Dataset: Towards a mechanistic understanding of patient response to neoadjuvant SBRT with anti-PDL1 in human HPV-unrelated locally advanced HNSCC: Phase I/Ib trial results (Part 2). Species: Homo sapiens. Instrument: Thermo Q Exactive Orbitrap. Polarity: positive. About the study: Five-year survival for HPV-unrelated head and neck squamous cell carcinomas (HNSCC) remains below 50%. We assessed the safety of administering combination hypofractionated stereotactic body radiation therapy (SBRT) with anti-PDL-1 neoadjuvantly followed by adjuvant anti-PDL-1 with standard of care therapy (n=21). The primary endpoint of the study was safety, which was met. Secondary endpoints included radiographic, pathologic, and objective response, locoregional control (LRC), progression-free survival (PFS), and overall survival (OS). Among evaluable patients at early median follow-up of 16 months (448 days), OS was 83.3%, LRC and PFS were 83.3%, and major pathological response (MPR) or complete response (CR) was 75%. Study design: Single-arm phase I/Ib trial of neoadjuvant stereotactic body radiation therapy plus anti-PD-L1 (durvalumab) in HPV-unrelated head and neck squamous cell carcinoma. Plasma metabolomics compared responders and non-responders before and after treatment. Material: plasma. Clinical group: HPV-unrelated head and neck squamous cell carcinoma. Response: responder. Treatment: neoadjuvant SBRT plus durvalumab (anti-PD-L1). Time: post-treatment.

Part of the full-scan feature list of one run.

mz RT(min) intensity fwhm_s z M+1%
242.011 1.85 1.7e5 2 - -
518.178 1.85 1.7e5 1 - -
69.069 1.85 1.6e5 3 - -
503.215 1.85 1.6e5 1 - -
164.546 1.85 1.6e5 2 - -
277.102 1.85 1.5e5 2 - -
326.032 1.85 1.5e5 2 - -
489.226 1.85 1.5e5 1 - -
123.117 1.85 1.5e5 1 - -
614.776 1.85 1.4e5 5 - -
289.057 1.85 1.3e5 2 - -
135.080 1.85 1.3e5 4 - -
102.066 1.85 1.3e5 9 - -
290.055 1.85 1.3e5 2 - -
323.034 1.85 1.3e5 2 - -
334.185 1.85 1.2e5 2 - -
171.101 1.85 1.2e5 2 - -
546.254 1.85 9.7e4 1 - -
130.086 1.85 7.6e4 7 - -
285.037 1.86 4.2e5 2 - -
335.078 1.86 2.8e5 2 - -
621.204 1.86 2.6e5 1 - -
166.045 1.86 2.3e5 2 - -
81.070 1.86 1.5e5 2 - -
380.255 1.86 1.3e5 8 - -
112.519 1.86 1.3e5 2 - -
252.112 1.86 1.1e5 1 - -
414.175 1.86 1.1e5 1 - -
286.035 1.86 1.1e5 2 - -
184.561 1.86 1.1e5 1 - -
337.077 1.86 8.0e4 1 - -
546.354 1.86 7.6e4 4 - -
544.339 1.86 7.6e4 2 - -
247.166 1.86 6.6e4 3 - -
85.087 1.86 5.9e4 3 - -
185.988 1.86 5.5e4 3 - -
110.519 1.86 5.2e4 3 - -
205.107 1.86 4.4e5 2 - -
315.143 1.86 3.7e5 2 - -
227.127 1.86 2.1e5 2 - -
371.110 1.86 1.9e5 2 - -
208.015 1.86 1.5e5 10 - -
267.120 1.86 1.2e5 3 - -
145.122 1.86 9.8e4 4 - -
328.248 1.87 4.8e5 1 - -
209.117 1.87 2.3e5 3 - -
525.374 1.87 2.0e5 8 - -
390.071 1.87 1.9e5 1 - -
199.169 1.87 1.7e5 2 - -
223.169 1.87 1.6e5 1 - -
393.198 1.87 1.5e5 2 - -
393.697 1.87 1.5e5 1 - -
150.128 1.87 1.3e5 9 - -
392.698 1.87 1.2e5 2 - -
750.452 1.87 1.1e5 2 - -
360.274 1.87 1.1e5 1 - -
127.112 1.87 8.7e4 5 - -
309.205 1.87 7.2e4 2 - -
200.018 1.87 7.0e4 2 - -
103.086 1.87 5.8e4 3 - -
140.011 1.88 4.0e5 2 - -
296.146 1.88 3.0e5 2 2 42
327.216 1.88 2.3e5 4 - -
850.468 1.88 1.8e5 1 - -
174.957 1.88 1.8e5 3 - -
367.209 1.88 1.2e5 3 - -
478.330 1.88 1.2e5 4 - -
217.979 1.88 1.2e5 5 - -
176.952 1.88 9.1e4 4 - -
130.065 1.88 9.1e4 2 - -
346.009 1.88 8.4e4 5 - -
303.180 1.88 8.2e4 1 - -
291.195 1.88 6.7e4 3 - -
155.993 1.88 6.5e4 2 - -
384.274 1.88 5.7e4 2 - -
317.659 1.88 4.7e5 2 2 56
297.146 1.88 4.5e5 2 - -
208.073 1.88 3.6e5 2 - -
176.070 1.88 2.2e5 2 - -
215.983 1.88 2.0e5 6 - -
112.520 1.88 1.8e5 3 - -
340.248 1.88 1.4e5 1 - -
136.062 1.88 7.0e4 5 - -
141.070 1.89 3.3e5 2 - -
318.657 1.89 1.9e5 2 - -
209.013 1.89 1.2e5 4 - -
301.164 1.89 1.0e5 1 - -
85.067 1.89 1.0e5 8 - -
133.530 1.89 8.6e4 4 - -
213.983 1.89 8.6e4 3 - -
269.136 1.89 8.2e4 2 - -
368.020 1.89 6.8e4 2 - -
128.070 1.89 6.6e4 1 - -
239.128 1.89 4.8e4 2 - -
229.143 1.89 5.1e5 2 - -
332.057 1.89 3.5e5 2 - -
524.799 1.89 2.9e5 3 2 87
524.299 1.89 2.4e5 3 - -
345.227 1.89 1.6e5 4 - -
207.101 1.89 1.6e5 2 - -
247.154 1.89 1.4e5 1 - -
706.335 1.89 1.2e5 3 - -
104.105 1.89 8.2e4 4 - -
104.107 1.89 8.1e4 4 - -
330.263 1.89 8.0e4 2 - -
393.685 1.89 7.6e4 1 - -
212.164 1.89 6.9e4 2 - -
332.034 1.89 6.6e4 2 - -
388.196 1.89 6.3e4 2 - -
331.061 1.89 6.0e4 1 - -
327.992 1.89 5.8e4 3 - -
71.072 1.89 4.4e4 4 - -
245.138 1.90 5.2e5 2 - -
754.426 1.90 5.1e5 2 1 33
562.249 1.90 4.4e5 2 - -
184.073 1.90 4.4e5 5 - -
101.071 1.90 4.4e5 10 - -
336.052 1.90 4.3e5 2 - -
252.123 1.90 4.2e5 2 - -
375.084 1.90 3.8e5 2 - -
529.136 1.90 3.8e5 1 - -
145.101 1.90 3.7e5 2 - -
282.170 1.90 2.9e5 2 - -
527.136 1.90 2.8e5 1 - -
86.096 1.90 2.6e5 2 - -
313.162 1.90 2.2e5 1 - -
237.112 1.90 1.9e5 2 - -
105.042 1.90 1.8e5 7 - -
429.151 1.90 1.7e5 1 - -
294.029 1.90 1.7e5 2 - -
95.060 1.90 1.6e5 8 - -
89.059 1.90 1.6e5 2 - -
260.128 1.90 1.5e5 2 - -
275.068 1.90 1.5e5 1 - -
447.115 1.90 1.5e5 1 - -
173.096 1.90 1.4e5 1 - -
377.080 1.90 1.4e5 1 - -
308.206 1.90 1.3e5 2 - -
115.086 1.90 1.3e5 2 - -
482.324 1.90 1.3e5 8 - -
322.186 1.90 9.8e4 2 - -
690.562 1.90 8.2e4 5 - -
235.169 1.90 8.0e4 1 - -
132.032 1.90 7.7e4 3 - -
523.299 1.90 7.3e4 1 - -
297.169 1.90 7.1e4 1 - -
180.159 1.90 6.5e4 2 - -
123.964 1.90 5.9e4 4 - -
83.039 1.90 5.9e4 2 - -
480.213 1.90 5.6e4 2 - -
85.061 1.90 4.9e4 4 - -
763.595 1.90 4.5e4 4 - -
83.043 1.90 4.5e4 3 - -
301.284 1.90 2.9e5 2 - -
264.268 1.90 2.2e5 2 - -
527.211 1.90 1.2e5 2 - -
305.159 1.90 1.1e5 1 - -
789.363 1.90 8.2e4 1 - -
362.102 1.91 4.8e5 2 - -
302.214 1.91 4.4e5 2 - -
276.089 1.91 2.8e5 2 - -
363.218 1.91 2.6e5 2 - -
290.268 1.91 2.5e5 2 - -
363.099 1.91 2.4e5 2 - -
117.070 1.91 2.2e5 2 - -
147.080 1.91 2.1e5 1 - -
807.572 1.91 1.8e5 4 - -
245.114 1.91 1.7e5 1 - -
386.290 1.91 1.5e5 2 - -
811.603 1.91 1.5e5 5 - -
318.300 1.91 1.5e5 2 - -
813.682 1.91 1.5e5 6 - -
119.085 1.91 1.4e5 2 - -
402.132 1.91 1.3e5 1 - -
121.966 1.91 1.2e5 9 - -
246.149 1.91 1.2e5 1 - -
732.608 1.91 1.1e5 7 - -
139.112 1.91 9.9e4 2 - -
589.233 1.91 9.1e4 5 - -
204.102 1.91 9.0e4 2 - -
766.573 1.91 8.2e4 4 - -
177.952 1.91 7.9e4 2 - -
91.054 1.91 7.3e4 2 - -
285.289 1.91 7.2e4 2 - -
558.260 1.91 6.8e4 3 - -
510.355 1.91 6.1e4 4 - -
760.639 1.91 6.1e4 3 - -
89.068 1.91 5.8e4 4 - -
352.291 1.91 5.0e4 5 - -
878.499 1.91 5.1e5 2 1 45
101.060 1.91 3.3e5 1 - -
179.107 1.91 2.3e5 2 - -
701.558 1.91 1.6e5 8 1 45
321.076 1.91 1.4e5 1 - -
785.652 1.91 1.4e5 5 1 60
125.000 1.91 1.1e5 3 - -
171.138 1.91 7.4e4 6 - -
83.123 1.91 4.9e4 8 - -
856.517 1.92 4.9e5 1 1 45
419.100 1.92 2.4e5 1 - -
